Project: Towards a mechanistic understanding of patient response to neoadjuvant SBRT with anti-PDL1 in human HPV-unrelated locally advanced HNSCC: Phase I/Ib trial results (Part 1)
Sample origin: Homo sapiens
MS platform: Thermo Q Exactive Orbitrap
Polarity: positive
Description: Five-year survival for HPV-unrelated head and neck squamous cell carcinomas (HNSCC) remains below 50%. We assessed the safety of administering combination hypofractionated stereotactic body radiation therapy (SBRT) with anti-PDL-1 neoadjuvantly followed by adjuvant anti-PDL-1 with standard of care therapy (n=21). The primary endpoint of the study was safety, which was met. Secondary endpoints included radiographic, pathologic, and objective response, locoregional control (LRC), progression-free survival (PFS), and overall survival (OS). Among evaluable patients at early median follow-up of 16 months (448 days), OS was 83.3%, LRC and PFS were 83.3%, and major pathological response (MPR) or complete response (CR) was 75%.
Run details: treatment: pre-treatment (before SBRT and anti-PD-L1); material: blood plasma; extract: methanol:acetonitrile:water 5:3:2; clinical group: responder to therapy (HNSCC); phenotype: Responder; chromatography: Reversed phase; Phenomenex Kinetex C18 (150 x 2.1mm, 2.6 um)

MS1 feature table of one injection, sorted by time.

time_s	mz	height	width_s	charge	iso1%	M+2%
129	212.201	1.2e5	2	1	14	-
129	437.193	6.2e4	6	1	25	-
129	743.539	5.4e3	3	-	-	-
129	725.556	5.2e3	5	-	-	-
129	124.076	4.7e3	2	-	-	-
129	391.109	4.5e3	4	-	-	-
129	703.213	4.3e3	3	-	-	-
129	623.342	7.9e4	4	1	35	9
129	161.132	7.7e4	3	1	13	-
129	640.368	3.7e4	4	1	37	-
129	267.075	1.3e4	3	-	-	-
129	251.102	1.3e4	3	-	-	-
129	258.279	1.1e4	3	-	-	-
130	398.326	2.0e4	4	1	22	-
130	115.076	5.0e3	3	-	-	-
131	256.299	2.3e5	3	1	18	-
131	302.232	1.5e4	4	-	-	-
131	645.324	1.4e4	4	-	-	-
131	285.206	1.1e4	4	-	-	-
131	223.075	8.0e3	8	-	-	-
131	223.169	5.7e3	3	-	-	-
131	149.060	1.2e4	3	-	-	-
132	448.342	2.1e4	3	-	-	-
132	195.101	2.7e4	2	-	-	-
132	279.206	2.1e4	2	-	-	-
133	424.342	2.4e5	2	1	25	-
133	357.278	6.3e4	3	1	19	-
133	352.357	3.3e4	4	1	22	-
133	298.346	1.6e4	2	-	-	-
133	228.030	1.1e4	10	-	-	-
133	167.070	1.0e4	2	-	-	-
133	296.294	1.0e4	5	-	-	-
133	209.154	9.9e3	11	-	-	-
133	145.985	7.5e3	6	-	-	-
133	332.331	6.5e3	4	-	-	-
133	153.139	5.5e3	4	-	-	-
133	227.200	5.1e3	3	-	-	-
133	281.165	4.3e4	4	-	-	-
134	85.061	6.1e3	5	-	-	-
135	136.076	1.3e4	3	-	-	-
